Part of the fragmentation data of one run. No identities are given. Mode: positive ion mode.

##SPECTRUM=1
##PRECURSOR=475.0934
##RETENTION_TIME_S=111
ProductMz | Rel. Int.
---: | ---:
81.034 | 12
84.080 | 6
112.050 | 7
136.062 | 100
137.060 | 9
152.058 | 8
161.057 | 7
216.091 | 14
217.089 | 6
351.198 | 6

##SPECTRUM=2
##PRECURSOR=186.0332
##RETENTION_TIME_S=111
ProductMz | Rel. Int.
---: | ---:
60.988 | 10
89.964 | 10
101.018 | 17
102.998 | 100
104.991 | 11
121.007 | 20
131.005 | 11
145.008 | 98
146.022 | 11
163.017 | 28

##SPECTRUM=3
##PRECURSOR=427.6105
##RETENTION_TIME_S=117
ProductMz | Rel. Int.
---: | ---:
81.034 | 19
112.051 | 41
120.082 | 12
129.103 | 10
136.062 | 100
137.063 | 15
152.058 | 20
155.080 | 8
184.071 | 7
216.090 | 12

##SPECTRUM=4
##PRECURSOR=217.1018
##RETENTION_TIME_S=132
ProductMz | Rel. Int.
---: | ---:
70.066 | 15
81.035 | 25
98.976 | 64
132.959 | 23
154.072 | 10
170.099 | 9
173.075 | 11
184.076 | 14
198.091 | 100
212.105 | 20

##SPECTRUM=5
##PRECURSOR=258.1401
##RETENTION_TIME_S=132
ProductMz | Rel. Int.
---: | ---:
98.976 | 100
104.108 | 12
116.987 | 10
140.000 | 5
155.975 | 9
158.998 | 19
173.964 | 5
184.073 | 20
198.090 | 5
214.105 | 5

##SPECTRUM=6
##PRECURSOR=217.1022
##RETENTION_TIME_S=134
ProductMz | Rel. Int.
---: | ---:
90.951 | 7
98.976 | 100
116.982 | 8
132.958 | 17
142.954 | 11
144.971 | 6
170.098 | 12
184.074 | 15
198.090 | 66
212.108 | 31

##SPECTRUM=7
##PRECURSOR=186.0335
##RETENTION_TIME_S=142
ProductMz | Rel. Int.
---: | ---:
101.018 | 55
102.997 | 72
104.993 | 20
119.036 | 10
121.008 | 28
131.003 | 15
133.003 | 8
144.026 | 9
145.008 | 100
146.012 | 8

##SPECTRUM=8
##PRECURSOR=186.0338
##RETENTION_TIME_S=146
ProductMz | Rel. Int.
---: | ---:
101.017 | 20
102.997 | 77
104.993 | 37
121.007 | 34
123.005 | 11
131.001 | 11
133.000 | 21
145.007 | 100
146.018 | 14
163.018 | 21

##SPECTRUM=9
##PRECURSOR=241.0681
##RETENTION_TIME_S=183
ProductMz | Rel. Int.
---: | ---:
72.084 | 3
96.042 | 3
98.976 | 100
99.982 | 12
116.987 | 11
140.003 | 7
158.997 | 6
180.974 | 8
200.983 | 4
222.089 | 3

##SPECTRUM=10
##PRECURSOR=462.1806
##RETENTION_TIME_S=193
ProductMz | Rel. Int.
---: | ---:
98.060 | 27
124.087 | 22
129.078 | 25
186.032 | 33
259.145 | 21
275.136 | 25
276.144 | 23
277.155 | 18
291.134 | 71
462.179 | 100

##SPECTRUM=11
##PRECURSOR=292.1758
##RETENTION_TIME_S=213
ProductMz | Rel. Int.
---: | ---:
69.074 | 4
101.061 | 4
119.037 | 10
124.086 | 5
132.960 | 5
136.062 | 100
137.048 | 10
211.065 | 4
276.177 | 4
292.177 | 32

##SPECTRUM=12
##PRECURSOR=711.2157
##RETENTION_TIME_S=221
ProductMz | Rel. Int.
---: | ---:
350.100 | 11
351.104 | 1
365.103 | 1
366.095 | 8
367.098 | 2
368.110 | 100
369.114 | 20
370.120 | 2
374.106 | 1
538.169 | 1

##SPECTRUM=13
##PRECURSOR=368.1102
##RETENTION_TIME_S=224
ProductMz | Rel. Int.
---: | ---:
148.082 | 2
184.072 | 3
282.081 | 4
300.088 | 2
322.071 | 3
350.100 | 100
351.102 | 21
352.103 | 4
366.094 | 5
368.109 | 83

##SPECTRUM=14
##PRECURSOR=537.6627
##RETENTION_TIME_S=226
ProductMz | Rel. Int.
---: | ---:
184.074 | 12
320.083 | 11
328.120 | 15
342.081 | 17
356.097 | 47
365.104 | 100
366.102 | 17
368.116 | 10
373.101 | 22
374.107 | 58

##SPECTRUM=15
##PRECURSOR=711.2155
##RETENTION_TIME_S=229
ProductMz | Rel. Int.
---: | ---:
133.088 | 2
136.076 | 2
166.095 | 2
169.096 | 2
184.073 | 2
350.105 | 4
366.095 | 100
367.099 | 23
368.110 | 31
369.117 | 8

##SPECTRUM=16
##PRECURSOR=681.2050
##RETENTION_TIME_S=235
ProductMz | Rel. Int.
---: | ---:
320.090 | 4
336.084 | 13
338.099 | 100
339.104 | 22
340.115 | 16
341.118 | 3
366.095 | 17
367.097 | 6
369.104 | 3
622.030 | 3

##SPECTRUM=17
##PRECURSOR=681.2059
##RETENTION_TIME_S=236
ProductMz | Rel. Int.
---: | ---:
320.091 | 2
336.086 | 13
337.090 | 4
338.100 | 100
339.103 | 21
340.114 | 11
352.116 | 3
366.096 | 17
367.098 | 4
368.109 | 2

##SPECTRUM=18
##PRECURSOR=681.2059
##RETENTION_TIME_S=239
ProductMz | Rel. Int.
---: | ---:
320.088 | 6
336.086 | 17
338.099 | 100
339.104 | 19
340.115 | 15
341.112 | 5
352.116 | 13
366.094 | 19
367.100 | 5
368.112 | 7

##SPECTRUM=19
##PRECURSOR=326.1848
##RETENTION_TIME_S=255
ProductMz | Rel. Int.
---: | ---:
125.002 | 15
184.073 | 65
198.093 | 8
226.090 | 9
254.082 | 27
280.058 | 10
281.063 | 8
282.076 | 100
283.079 | 12
298.074 | 21

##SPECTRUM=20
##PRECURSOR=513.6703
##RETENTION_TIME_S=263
ProductMz | Rel. Int.
---: | ---:
284.094 | 26
312.122 | 93
313.127 | 22
330.083 | 20
335.091 | 26
344.098 | 47
348.101 | 29
349.108 | 100
350.114 | 19
358.112 | 68

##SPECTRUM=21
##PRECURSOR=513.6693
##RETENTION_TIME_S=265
ProductMz | Rel. Int.
---: | ---:
284.094 | 32
304.090 | 28
312.123 | 87
313.098 | 22
313.128 | 25
335.092 | 32
349.107 | 100
357.105 | 30
358.114 | 60
386.091 | 31

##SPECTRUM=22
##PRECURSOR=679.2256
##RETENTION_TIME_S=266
ProductMz | Rel. Int.
---: | ---:
334.105 | 2
349.107 | 2
350.100 | 25
351.103 | 5
352.115 | 100
353.119 | 19
354.122 | 2
358.113 | 2
513.671 | 2
514.174 | 1

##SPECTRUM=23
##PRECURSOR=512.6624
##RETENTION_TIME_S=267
ProductMz | Rel. Int.
---: | ---:
284.092 | 38
312.123 | 100
328.067 | 30
334.083 | 30
347.091 | 30
348.098 | 64
349.107 | 60
356.097 | 35
357.103 | 61
358.111 | 60

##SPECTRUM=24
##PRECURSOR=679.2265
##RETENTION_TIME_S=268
ProductMz | Rel. Int.
---: | ---:
334.105 | 3
349.107 | 1
350.100 | 22
351.103 | 5
352.115 | 100
353.118 | 18
354.121 | 2
358.113 | 2
513.670 | 2
514.171 | 1

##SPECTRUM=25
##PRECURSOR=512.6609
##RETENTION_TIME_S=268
ProductMz | Rel. Int.
---: | ---:
284.093 | 40
312.122 | 93
334.084 | 44
335.091 | 35
344.098 | 34
348.101 | 49
349.109 | 100
350.108 | 29
357.104 | 55
358.114 | 74

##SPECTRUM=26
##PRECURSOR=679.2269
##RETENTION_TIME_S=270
ProductMz | Rel. Int.
---: | ---:
334.104 | 3
349.107 | 1
350.099 | 42
351.103 | 10
352.115 | 100
353.118 | 17
354.121 | 2

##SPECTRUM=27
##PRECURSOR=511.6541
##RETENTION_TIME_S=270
ProductMz | Rel. Int.
---: | ---:
284.092 | 48
312.123 | 63
334.085 | 59
343.089 | 65
347.092 | 50
348.100 | 100
349.109 | 80
356.097 | 45
357.105 | 79
358.114 | 62

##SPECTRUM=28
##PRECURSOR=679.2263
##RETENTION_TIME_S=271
ProductMz | Rel. Int.
---: | ---:
334.104 | 3
348.085 | 1
350.099 | 70
351.103 | 15
352.115 | 100
353.118 | 17
354.121 | 2

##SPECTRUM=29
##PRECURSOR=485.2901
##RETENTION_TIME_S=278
ProductMz | Rel. Int.
---: | ---:
158.081 | 16
213.164 | 12
227.142 | 16
319.242 | 25
337.252 | 59
338.256 | 13
412.284 | 100
413.286 | 28
430.296 | 16
470.286 | 14

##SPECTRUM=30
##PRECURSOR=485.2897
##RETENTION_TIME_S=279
ProductMz | Rel. Int.
---: | ---:
158.080 | 13
209.131 | 15
213.163 | 11
227.143 | 14
319.242 | 24
337.252 | 56
338.255 | 11
412.283 | 100
413.287 | 38
430.296 | 12

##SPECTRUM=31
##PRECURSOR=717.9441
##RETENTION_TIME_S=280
ProductMz | Rel. Int.
---: | ---:
337.252 | 17
412.285 | 77
413.289 | 22
430.293 | 28
431.300 | 9
448.307 | 8
485.290 | 9
504.263 | 100
505.267 | 25
506.270 | 8

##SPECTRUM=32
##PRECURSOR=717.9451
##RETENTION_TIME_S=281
ProductMz | Rel. Int.
---: | ---:
319.243 | 6
337.253 | 18
338.257 | 8
412.284 | 85
413.287 | 17
430.293 | 23
431.296 | 10
504.263 | 100
505.268 | 25
522.275 | 8

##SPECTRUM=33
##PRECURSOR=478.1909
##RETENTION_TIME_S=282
ProductMz | Rel. Int.
---: | ---:
124.087 | 3
188.107 | 4
200.106 | 15
277.134 | 4
291.149 | 60
292.156 | 100
293.160 | 24
294.170 | 5
307.145 | 4
478.191 | 65

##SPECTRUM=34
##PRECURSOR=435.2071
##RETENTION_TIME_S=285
ProductMz | Rel. Int.
---: | ---:
124.088 | 33
139.111 | 24
184.073 | 21
186.032 | 59
202.160 | 21
204.043 | 20
230.153 | 23
248.165 | 21
264.160 | 22
435.205 | 100

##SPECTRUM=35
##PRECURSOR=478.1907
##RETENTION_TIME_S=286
ProductMz | Rel. Int.
---: | ---:
186.033 | 7
190.123 | 4
200.108 | 5
262.118 | 4
277.133 | 4
291.150 | 47
292.156 | 100
293.161 | 21
428.668 | 3
478.190 | 62

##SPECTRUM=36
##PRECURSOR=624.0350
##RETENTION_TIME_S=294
ProductMz | Rel. Int.
---: | ---:
351.959 | 1
393.972 | 2
455.990 | 1
475.994 | 2
477.990 | 4
540.006 | 11
541.013 | 2
558.019 | 3
622.029 | 100
624.038 | 2

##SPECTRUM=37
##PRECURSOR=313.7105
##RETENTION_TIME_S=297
ProductMz | Rel. Int.
---: | ---:
86.097 | 5
125.000 | 19
170.081 | 5
184.073 | 100
185.077 | 5
187.108 | 38
188.092 | 4
256.263 | 16
257.268 | 4
267.113 | 5

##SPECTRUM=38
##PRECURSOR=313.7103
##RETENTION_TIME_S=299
ProductMz | Rel. Int.
---: | ---:
86.098 | 8
125.000 | 18
140.070 | 5
166.062 | 5
184.073 | 100
185.075 | 7
187.108 | 34
188.093 | 6
188.112 | 7
256.263 | 15

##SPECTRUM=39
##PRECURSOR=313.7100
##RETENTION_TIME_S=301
ProductMz | Rel. Int.
---: | ---:
86.097 | 10
122.060 | 4
125.000 | 27
140.069 | 6
170.081 | 4
184.073 | 100
187.107 | 43
256.262 | 12
268.098 | 4
280.265 | 4

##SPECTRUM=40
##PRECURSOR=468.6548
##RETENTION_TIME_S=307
ProductMz | Rel. Int.
---: | ---:
268.096 | 26
269.098 | 8
319.097 | 100
320.099 | 7
325.089 | 7
328.102 | 71
329.105 | 13
370.101 | 8
388.105 | 4
468.655 | 9

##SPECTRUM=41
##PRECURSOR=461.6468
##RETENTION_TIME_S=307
ProductMz | Rel. Int.
---: | ---:
268.097 | 77
312.087 | 20
319.097 | 100
320.101 | 18
321.095 | 18
328.101 | 77
329.104 | 12
330.101 | 9
370.098 | 12
400.100 | 9

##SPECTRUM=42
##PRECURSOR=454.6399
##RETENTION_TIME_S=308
ProductMz | Rel. Int.
---: | ---:
268.097 | 48
269.100 | 13
280.068 | 12
312.088 | 47
321.094 | 58
322.106 | 43
356.081 | 22
374.095 | 16
398.092 | 100
416.104 | 31

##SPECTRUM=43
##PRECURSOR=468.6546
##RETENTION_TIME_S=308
ProductMz | Rel. Int.
---: | ---:
184.072 | 4
268.097 | 31
269.100 | 4
319.095 | 100
320.099 | 8
328.101 | 68
329.108 | 5
370.099 | 9
388.106 | 5
468.658 | 10

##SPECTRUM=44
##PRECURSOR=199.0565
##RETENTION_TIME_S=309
ProductMz | Rel. Int.
---: | ---:
98.975 | 100
99.980 | 4
116.971 | 7
116.987 | 5
140.958 | 4
144.956 | 5
157.972 | 4
180.062 | 5
184.112 | 8
189.017 | 4

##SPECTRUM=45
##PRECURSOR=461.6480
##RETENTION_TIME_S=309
ProductMz | Rel. Int.
---: | ---:
184.072 | 17
268.096 | 39
269.101 | 13
311.109 | 30
319.097 | 100
320.097 | 15
322.106 | 12
328.101 | 64
330.101 | 13
400.095 | 12

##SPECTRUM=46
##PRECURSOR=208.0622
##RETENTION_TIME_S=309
ProductMz | Rel. Int.
---: | ---:
56.964 | 23
70.982 | 56
132.043 | 23
146.061 | 22
148.914 | 21
150.070 | 22
156.079 | 21
168.077 | 27
183.100 | 21
184.113 | 100

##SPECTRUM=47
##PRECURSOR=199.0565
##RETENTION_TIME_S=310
ProductMz | Rel. Int.
---: | ---:
59.936 | 3
71.954 | 3
97.993 | 3
98.976 | 100
111.004 | 3
116.986 | 14
126.966 | 10
144.954 | 5
168.083 | 3
184.113 | 6

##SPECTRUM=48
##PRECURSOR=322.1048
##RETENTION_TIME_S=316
ProductMz | Rel. Int.
---: | ---:
98.984 | 9
104.105 | 14
123.042 | 12
134.980 | 11
136.062 | 9
156.889 | 11
160.995 | 13
184.075 | 9
233.012 | 9
322.106 | 100

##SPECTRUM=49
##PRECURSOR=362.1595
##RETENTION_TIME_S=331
ProductMz | Rel. Int.
---: | ---:
184.073 | 32
204.101 | 26
228.065 | 28
232.134 | 31
246.113 | 25
268.097 | 45
274.107 | 21
306.136 | 22
334.131 | 18
362.159 | 100

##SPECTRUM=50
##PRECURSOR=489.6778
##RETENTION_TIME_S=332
ProductMz | Rel. Int.
---: | ---:
268.096 | 29
305.081 | 14
314.086 | 14
319.096 | 38
328.101 | 27
333.112 | 100
334.115 | 11
342.117 | 71
343.121 | 7
489.678 | 13

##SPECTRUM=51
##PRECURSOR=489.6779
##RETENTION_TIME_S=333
ProductMz | Rel. Int.
---: | ---:
268.097 | 22
305.081 | 11
314.087 | 12
319.096 | 30
328.102 | 24
333.112 | 100
334.115 | 10
342.117 | 54
343.120 | 5
489.679 | 12

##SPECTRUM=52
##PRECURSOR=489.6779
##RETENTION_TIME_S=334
ProductMz | Rel. Int.
---: | ---:
268.097 | 35
269.100 | 7
305.081 | 18
314.086 | 15
319.096 | 42
328.102 | 28
333.112 | 100
334.115 | 10
342.117 | 62
489.679 | 14

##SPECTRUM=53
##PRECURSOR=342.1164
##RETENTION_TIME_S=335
ProductMz | Rel. Int.
---: | ---:
97.101 | 6
184.114 | 6
186.221 | 22
187.224 | 5
200.201 | 11
212.109 | 10
268.097 | 100
269.099 | 20
326.048 | 9
340.358 | 60

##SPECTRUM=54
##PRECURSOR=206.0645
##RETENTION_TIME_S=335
ProductMz | Rel. Int.
---: | ---:
56.965 | 24
84.997 | 40
128.057 | 25
136.944 | 23
137.061 | 25
156.082 | 23
163.019 | 23
177.049 | 26
184.112 | 100
185.116 | 34

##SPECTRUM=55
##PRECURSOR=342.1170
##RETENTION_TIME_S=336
ProductMz | Rel. Int.
---: | ---:
184.112 | 11
184.206 | 8
186.221 | 36
187.224 | 8
200.202 | 8
212.106 | 16
268.097 | 100
269.101 | 10
313.131 | 8
340.357 | 75

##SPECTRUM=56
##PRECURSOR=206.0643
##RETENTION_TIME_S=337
ProductMz | Rel. Int.
---: | ---:
122.938 | 12
128.066 | 17
146.021 | 16
163.019 | 17
164.070 | 11
168.081 | 18
175.061 | 15
181.041 | 17
184.111 | 100
196.113 | 19

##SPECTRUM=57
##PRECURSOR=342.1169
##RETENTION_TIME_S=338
ProductMz | Rel. Int.
---: | ---:
184.205 | 6
186.221 | 38
187.226 | 5
200.200 | 10
212.107 | 15
268.096 | 62
269.099 | 13
298.105 | 6
326.045 | 8
340.357 | 100

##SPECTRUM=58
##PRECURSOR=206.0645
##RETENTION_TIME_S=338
ProductMz | Rel. Int.
---: | ---:
104.960 | 13
138.091 | 12
142.050 | 13
145.024 | 13
145.970 | 11
146.088 | 10
164.072 | 14
181.043 | 13
182.144 | 12
184.111 | 100

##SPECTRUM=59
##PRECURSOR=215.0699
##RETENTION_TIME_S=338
ProductMz | Rel. Int.
---: | ---:
116.970 | 12
132.963 | 15
154.076 | 13
184.089 | 12
184.112 | 100
187.126 | 9
188.106 | 14
190.086 | 10
196.112 | 14
212.108 | 68

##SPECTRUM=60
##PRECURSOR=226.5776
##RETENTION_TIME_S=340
ProductMz | Rel. Int.
---: | ---:
110.104 | 54
113.963 | 36
126.023 | 32
126.971 | 54
128.147 | 58
149.101 | 31
165.011 | 30
179.060 | 100
212.106 | 42
213.113 | 32

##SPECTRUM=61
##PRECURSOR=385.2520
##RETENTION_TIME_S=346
ProductMz | Rel. Int.
---: | ---:
86.096 | 5
122.080 | 2
125.000 | 11
175.015 | 23
184.073 | 100
185.076 | 7
227.046 | 3
231.078 | 3
275.071 | 4
331.130 | 14

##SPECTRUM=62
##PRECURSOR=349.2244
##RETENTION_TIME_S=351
ProductMz | Rel. Int.
---: | ---:
104.071 | 6
118.064 | 4
124.087 | 4
125.002 | 13
167.069 | 4
184.073 | 100
185.074 | 10
186.032 | 7
186.080 | 3
279.090 | 5

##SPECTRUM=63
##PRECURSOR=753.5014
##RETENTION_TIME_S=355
ProductMz | Rel. Int.
---: | ---:
86.097 | 2
104.071 | 1
184.073 | 100
185.076 | 4
570.438 | 3
571.441 | 2
694.429 | 9
695.434 | 3
753.503 | 40

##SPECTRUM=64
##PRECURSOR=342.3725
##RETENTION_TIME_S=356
ProductMz | Rel. Int.
---: | ---:
71.050 | 2
85.103 | 3
86.099 | 3
113.097 | 3
155.142 | 25
156.146 | 5
184.074 | 8
185.076 | 2
186.221 | 13
342.373 | 100

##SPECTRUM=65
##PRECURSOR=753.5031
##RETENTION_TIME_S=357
ProductMz | Rel. Int.
---: | ---:
86.097 | 1
104.071 | 2
124.999 | 1
184.073 | 100
185.076 | 4
570.436 | 3
694.430 | 9
695.436 | 2
753.503 | 35

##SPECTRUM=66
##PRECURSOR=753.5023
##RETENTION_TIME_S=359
ProductMz | Rel. Int.
---: | ---:
86.097 | 1
104.072 | 1
125.000 | 1
184.073 | 100
185.076 | 5
570.437 | 3
694.429 | 8
695.434 | 2
753.503 | 36

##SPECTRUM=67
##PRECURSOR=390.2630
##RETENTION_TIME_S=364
ProductMz | Rel. Int.
---: | ---:
83.086 | 4
86.098 | 9
104.071 | 4
125.001 | 13
149.023 | 4
163.013 | 3
184.073 | 100
185.076 | 11
370.330 | 11
388.277 | 5

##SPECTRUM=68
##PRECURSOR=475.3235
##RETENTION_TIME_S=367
ProductMz | Rel. Int.
---: | ---:
69.072 | 2
95.087 | 2
123.118 | 2
125.001 | 1
133.098 | 2
136.061 | 2
184.073 | 10
337.274 | 28
338.276 | 2
475.324 | 100

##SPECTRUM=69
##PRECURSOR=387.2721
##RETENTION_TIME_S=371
ProductMz | Rel. Int.
---: | ---:
104.070 | 5
125.000 | 14
136.061 | 12
184.073 | 98
185.074 | 5
276.108 | 5
284.295 | 7
296.294 | 6
370.331 | 28
387.272 | 100

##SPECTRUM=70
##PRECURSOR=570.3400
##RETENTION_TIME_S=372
ProductMz | Rel. Int.
---: | ---:
104.107 | 10
125.000 | 4
166.062 | 4
184.073 | 100
185.077 | 6
239.090 | 3
256.094 | 6
299.112 | 12
312.121 | 9
412.210 | 4

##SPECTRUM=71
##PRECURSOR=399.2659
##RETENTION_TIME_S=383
ProductMz | Rel. Int.
---: | ---:
86.097 | 4
95.085 | 3
124.999 | 10
136.061 | 6
137.068 | 2
166.064 | 5
184.073 | 100
185.078 | 6
283.265 | 2
302.164 | 4

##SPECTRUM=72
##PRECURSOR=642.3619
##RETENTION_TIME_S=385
ProductMz | Rel. Int.
---: | ---:
122.060 | 7
140.069 | 8
152.070 | 21
188.091 | 36
220.038 | 12
339.289 | 100
340.292 | 24
540.310 | 7
558.319 | 28
559.321 | 12

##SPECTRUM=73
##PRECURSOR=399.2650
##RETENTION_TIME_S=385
ProductMz | Rel. Int.
---: | ---:
86.097 | 11
95.086 | 3
119.036 | 3
125.000 | 13
136.062 | 10
184.073 | 100
185.076 | 4
283.263 | 5
302.163 | 6
320.171 | 3

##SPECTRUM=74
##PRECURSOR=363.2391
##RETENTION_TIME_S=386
ProductMz | Rel. Int.
---: | ---:
86.097 | 4
125.000 | 11
136.932 | 4
166.062 | 6
184.073 | 100
185.075 | 7
324.365 | 11
325.366 | 10
326.370 | 5
363.244 | 4

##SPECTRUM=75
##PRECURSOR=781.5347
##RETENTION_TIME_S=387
ProductMz | Rel. Int.
---: | ---:
104.070 | 2
184.073 | 100
185.077 | 3
186.078 | 2
454.296 | 2
598.469 | 3
599.467 | 2
722.461 | 7
723.465 | 3
781.533 | 39

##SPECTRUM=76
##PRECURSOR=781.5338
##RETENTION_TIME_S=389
ProductMz | Rel. Int.
---: | ---:
104.109 | 1
125.000 | 1
184.073 | 100
185.076 | 5
313.273 | 1
598.471 | 2
599.471 | 2
722.461 | 9
723.463 | 3
781.534 | 41

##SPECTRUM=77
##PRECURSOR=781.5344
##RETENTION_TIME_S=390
ProductMz | Rel. Int.
---: | ---:
86.097 | 2
104.072 | 2
104.108 | 2
184.073 | 100
185.076 | 7
313.275 | 2
598.469 | 4
722.462 | 8
723.467 | 3
781.535 | 36

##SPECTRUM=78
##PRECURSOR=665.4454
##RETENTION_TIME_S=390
ProductMz | Rel. Int.
---: | ---:
132.064 | 1
184.073 | 17
185.076 | 2
313.275 | 3
336.123 | 1
459.250 | 1
478.336 | 1
632.389 | 1
663.444 | 1
665.444 | 100

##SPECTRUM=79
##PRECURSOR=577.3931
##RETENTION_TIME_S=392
ProductMz | Rel. Int.
---: | ---:
86.097 | 1
146.981 | 1
158.039 | 1
184.073 | 16
262.941 | 1
322.014 | 2
459.249 | 2
496.336 | 1
518.329 | 2
577.391 | 100

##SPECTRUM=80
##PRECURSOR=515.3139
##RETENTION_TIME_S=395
ProductMz | Rel. Int.
---: | ---:
86.097 | 5
104.107 | 49
146.982 | 21
162.947 | 4
184.073 | 6
313.273 | 15
459.248 | 100
460.252 | 10
478.329 | 6
515.314 | 8

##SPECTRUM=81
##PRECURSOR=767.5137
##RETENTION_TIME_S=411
ProductMz | Rel. Int.
---: | ---:
86.096 | 3
136.060 | 1
184.072 | 86
185.078 | 4
286.070 | 2
467.341 | 1
650.439 | 11
651.441 | 3
765.457 | 2
767.513 | 100

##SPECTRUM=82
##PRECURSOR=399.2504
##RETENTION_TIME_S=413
ProductMz | Rel. Int.
---: | ---:
86.099 | 12
98.984 | 27
117.960 | 13
124.998 | 26
136.063 | 12
143.009 | 16
184.074 | 100
199.072 | 69
200.077 | 13
299.166 | 23

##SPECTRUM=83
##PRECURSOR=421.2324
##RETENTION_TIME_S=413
ProductMz | Rel. Int.
---: | ---:
125.000 | 7
146.982 | 45
184.073 | 100
184.206 | 7
203.048 | 8
221.055 | 31
321.144 | 53
322.147 | 11
342.371 | 7
421.232 | 72

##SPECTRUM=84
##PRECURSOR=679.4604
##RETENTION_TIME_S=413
ProductMz | Rel. Int.
---: | ---:
125.000 | 1
184.073 | 34
185.076 | 2
211.145 | 1
313.269 | 1
336.120 | 1
632.396 | 1
679.460 | 100

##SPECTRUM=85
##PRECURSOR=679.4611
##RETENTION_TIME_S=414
ProductMz | Rel. Int.
---: | ---:
125.000 | 1
149.137 | 1
159.066 | 1
184.073 | 27
185.077 | 4
459.219 | 1
520.276 | 1
562.284 | 1
632.393 | 1
679.460 | 100

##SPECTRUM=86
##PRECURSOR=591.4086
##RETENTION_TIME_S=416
ProductMz | Rel. Int.
---: | ---:
104.071 | 1
184.073 | 16
185.076 | 1
453.323 | 1
589.453 | 1
591.408 | 100

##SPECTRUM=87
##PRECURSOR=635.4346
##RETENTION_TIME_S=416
ProductMz | Rel. Int.
---: | ---:
125.005 | 1
184.073 | 17
185.077 | 1
326.379 | 1
341.304 | 1
478.334 | 1
635.434 | 100

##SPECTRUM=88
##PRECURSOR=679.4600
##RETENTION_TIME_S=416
ProductMz | Rel. Int.
---: | ---:
86.097 | 2
104.108 | 1
184.073 | 52
185.079 | 4
459.216 | 1
477.220 | 1
520.266 | 1
539.399 | 1
562.283 | 1
679.461 | 100

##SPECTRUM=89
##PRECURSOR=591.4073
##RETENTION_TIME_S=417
ProductMz | Rel. Int.
---: | ---:
86.098 | 1
104.071 | 1
184.073 | 20
185.079 | 1
453.321 | 1
589.447 | 2
591.408 | 100

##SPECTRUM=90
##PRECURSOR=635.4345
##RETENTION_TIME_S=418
ProductMz | Rel. Int.
---: | ---:
104.108 | 1
122.078 | 1
124.999 | 1
132.067 | 1
184.072 | 48
313.273 | 1
339.294 | 1
341.309 | 1
365.131 | 1
635.433 | 100

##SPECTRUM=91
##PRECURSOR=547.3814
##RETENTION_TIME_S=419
ProductMz | Rel. Int.
---: | ---:
104.107 | 4
105.109 | 1
124.999 | 1
184.072 | 18
185.074 | 1
530.361 | 1
547.381 | 100

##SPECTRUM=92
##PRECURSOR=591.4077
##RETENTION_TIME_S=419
ProductMz | Rel. Int.
---: | ---:
86.098 | 2
104.070 | 1
166.060 | 1
184.073 | 50
185.076 | 1
260.166 | 1
411.306 | 1
589.025 | 1
589.451 | 5
591.408 | 100

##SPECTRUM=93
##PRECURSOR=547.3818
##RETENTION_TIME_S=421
ProductMz | Rel. Int.
---: | ---:
86.100 | 1
104.107 | 2
136.069 | 1
136.130 | 1
147.119 | 1
184.073 | 14
238.144 | 1
547.382 | 100

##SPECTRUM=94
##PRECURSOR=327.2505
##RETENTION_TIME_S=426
ProductMz | Rel. Int.
---: | ---:
118.998 | 4
121.013 | 50
122.015 | 6
137.008 | 15
139.004 | 4
186.221 | 63
187.225 | 14
203.092 | 9
219.089 | 5
327.250 | 100

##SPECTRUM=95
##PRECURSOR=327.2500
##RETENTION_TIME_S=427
ProductMz | Rel. Int.
---: | ---:
121.014 | 15
122.014 | 2
123.010 | 2
137.009 | 6
153.006 | 4
154.005 | 3
186.222 | 32
187.223 | 3
203.091 | 4
327.250 | 100

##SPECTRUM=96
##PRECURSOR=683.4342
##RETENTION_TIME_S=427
ProductMz | Rel. Int.
---: | ---:
184.073 | 12
185.076 | 1
371.276 | 1
608.394 | 1
683.434 | 100

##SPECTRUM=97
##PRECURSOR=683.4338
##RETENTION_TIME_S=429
ProductMz | Rel. Int.
---: | ---:
184.073 | 18
185.077 | 1
608.394 | 1
609.403 | 1
683.434 | 100

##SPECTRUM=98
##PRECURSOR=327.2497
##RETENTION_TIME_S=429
ProductMz | Rel. Int.
---: | ---:
121.015 | 20
131.084 | 8
145.018 | 11
167.112 | 8
184.207 | 15
186.222 | 100
187.223 | 20
233.068 | 9
268.266 | 7
327.252 | 92

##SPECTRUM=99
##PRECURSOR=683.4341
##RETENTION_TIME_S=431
ProductMz | Rel. Int.
---: | ---:
124.998 | 1
184.073 | 32
185.076 | 2
186.076 | 1
341.309 | 1
608.398 | 2
609.395 | 1
681.418 | 1
681.453 | 1
683.433 | 100

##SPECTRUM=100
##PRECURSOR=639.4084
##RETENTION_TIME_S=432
ProductMz | Rel. Int.
---: | ---:
125.001 | 2
184.073 | 100
185.076 | 7
186.078 | 2
639.408 | 96

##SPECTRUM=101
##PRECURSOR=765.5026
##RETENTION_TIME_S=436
ProductMz | Rel. Int.
---: | ---:
86.097 | 2
116.071 | 1
125.000 | 1
184.073 | 100
185.076 | 5
706.427 | 4
765.503 | 29

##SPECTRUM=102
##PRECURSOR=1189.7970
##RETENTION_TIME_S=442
ProductMz | Rel. Int.
---: | ---:
104.107 | 16
184.073 | 100
185.077 | 5
524.371 | 83
525.375 | 26
526.379 | 5
666.434 | 63
667.439 | 23
668.441 | 5
1189.798 | 48

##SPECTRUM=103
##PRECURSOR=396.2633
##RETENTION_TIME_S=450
ProductMz | Rel. Int.
---: | ---:
81.073 | 5
86.098 | 13
125.001 | 15
184.073 | 100
185.074 | 9
209.045 | 6
297.192 | 6
321.205 | 6
370.230 | 5
371.226 | 8

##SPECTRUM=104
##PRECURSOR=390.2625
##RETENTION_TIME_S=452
ProductMz | Rel. Int.
---: | ---:
86.098 | 17
118.076 | 5
124.999 | 20
149.022 | 5
163.019 | 6
166.121 | 8
184.072 | 100
185.079 | 5
240.163 | 5
256.027 | 5

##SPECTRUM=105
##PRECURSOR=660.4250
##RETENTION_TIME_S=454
ProductMz | Rel. Int.
---: | ---:
86.097 | 3
125.002 | 4
146.983 | 4
184.073 | 100
185.078 | 8
477.320 | 17
478.322 | 6
601.313 | 8
602.318 | 4
660.426 | 12

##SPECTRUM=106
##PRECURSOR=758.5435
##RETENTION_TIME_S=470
ProductMz | Rel. Int.
---: | ---:
104.072 | 29
154.122 | 2
184.074 | 39
185.075 | 3
258.171 | 6
406.199 | 3
615.364 | 3
672.418 | 2
756.562 | 2
758.546 | 100

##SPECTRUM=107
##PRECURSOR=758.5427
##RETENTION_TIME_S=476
ProductMz | Rel. Int.
---: | ---:
104.072 | 38
184.073 | 22
258.172 | 4
262.053 | 2
484.381 | 2
740.540 | 3
741.529 | 3
742.541 | 3
756.502 | 3
758.541 | 100

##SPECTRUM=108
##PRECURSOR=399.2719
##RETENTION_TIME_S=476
ProductMz | Rel. Int.
---: | ---:
83.087 | 4
86.096 | 5
115.965 | 5
117.959 | 4
136.061 | 50
168.015 | 3
184.071 | 17
284.267 | 3
353.267 | 3
399.271 | 100

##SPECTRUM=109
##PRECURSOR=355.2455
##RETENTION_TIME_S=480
ProductMz | Rel. Int.
---: | ---:
110.110 | 6
133.101 | 5
172.132 | 5
183.065 | 5
193.082 | 5
209.081 | 5
239.010 | 5
282.288 | 8
337.075 | 5
355.244 | 100

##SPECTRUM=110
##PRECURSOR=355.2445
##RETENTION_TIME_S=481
ProductMz | Rel. Int.
---: | ---:
79.021 | 7
86.102 | 5
105.066 | 5
123.118 | 6
147.085 | 5
161.097 | 5
201.082 | 7
313.125 | 5
321.216 | 5
355.247 | 100

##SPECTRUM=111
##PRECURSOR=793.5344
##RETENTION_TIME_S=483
ProductMz | Rel. Int.
---: | ---:
86.096 | 4
136.066 | 2
184.073 | 100
185.075 | 5
268.051 | 1
495.401 | 4
524.375 | 2
734.457 | 1
735.467 | 2
793.536 | 26

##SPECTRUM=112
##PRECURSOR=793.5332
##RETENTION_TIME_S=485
ProductMz | Rel. Int.
---: | ---:
86.101 | 2
184.073 | 100
185.077 | 5
220.035 | 1
493.395 | 1
495.403 | 7
610.465 | 1
734.459 | 3
791.511 | 1
793.535 | 24

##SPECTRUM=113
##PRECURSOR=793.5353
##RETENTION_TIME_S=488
ProductMz | Rel. Int.
---: | ---:
184.073 | 100
185.076 | 6
206.097 | 2
299.102 | 2
495.407 | 9
695.477 | 2
714.435 | 1
734.468 | 4
735.468 | 2
793.534 | 26

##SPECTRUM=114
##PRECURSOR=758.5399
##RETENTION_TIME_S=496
ProductMz | Rel. Int.
---: | ---:
104.071 | 73
146.983 | 7
184.073 | 98
185.077 | 10
313.272 | 6
467.369 | 7
683.443 | 11
742.545 | 10
743.553 | 9
758.544 | 100

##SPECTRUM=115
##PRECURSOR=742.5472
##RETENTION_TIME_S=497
ProductMz | Rel. Int.
---: | ---:
104.071 | 35
105.075 | 2
184.072 | 19
185.078 | 2
186.081 | 2
239.239 | 2
258.172 | 5
706.501 | 2
725.556 | 2
742.546 | 100

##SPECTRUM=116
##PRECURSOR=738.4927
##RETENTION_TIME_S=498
ProductMz | Rel. Int.
---: | ---:
86.097 | 2
104.071 | 14
184.073 | 100
185.077 | 6
550.355 | 3
661.469 | 3
689.462 | 10
690.468 | 4
704.487 | 7
705.491 | 3

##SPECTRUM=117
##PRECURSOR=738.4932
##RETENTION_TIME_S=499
ProductMz | Rel. Int.
---: | ---:
104.071 | 7
184.073 | 100
185.077 | 5
258.170 | 3
550.353 | 3
661.467 | 5
689.464 | 7
690.468 | 3
704.487 | 11
705.487 | 3

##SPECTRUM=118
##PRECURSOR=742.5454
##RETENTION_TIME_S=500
ProductMz | Rel. Int.
---: | ---:
104.071 | 49
105.073 | 3
154.123 | 2
164.007 | 2
184.073 | 21
185.077 | 2
240.160 | 2
258.171 | 7
486.310 | 2
742.547 | 100

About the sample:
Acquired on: impact
Study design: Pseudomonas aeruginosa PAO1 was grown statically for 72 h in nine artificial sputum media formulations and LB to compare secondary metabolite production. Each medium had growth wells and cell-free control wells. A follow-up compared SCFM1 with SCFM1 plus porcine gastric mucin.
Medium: Soothill artificial sputum medium
Run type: medium control
Setting: static 24-well plate, 37 C
Time: 72 h
Dataset: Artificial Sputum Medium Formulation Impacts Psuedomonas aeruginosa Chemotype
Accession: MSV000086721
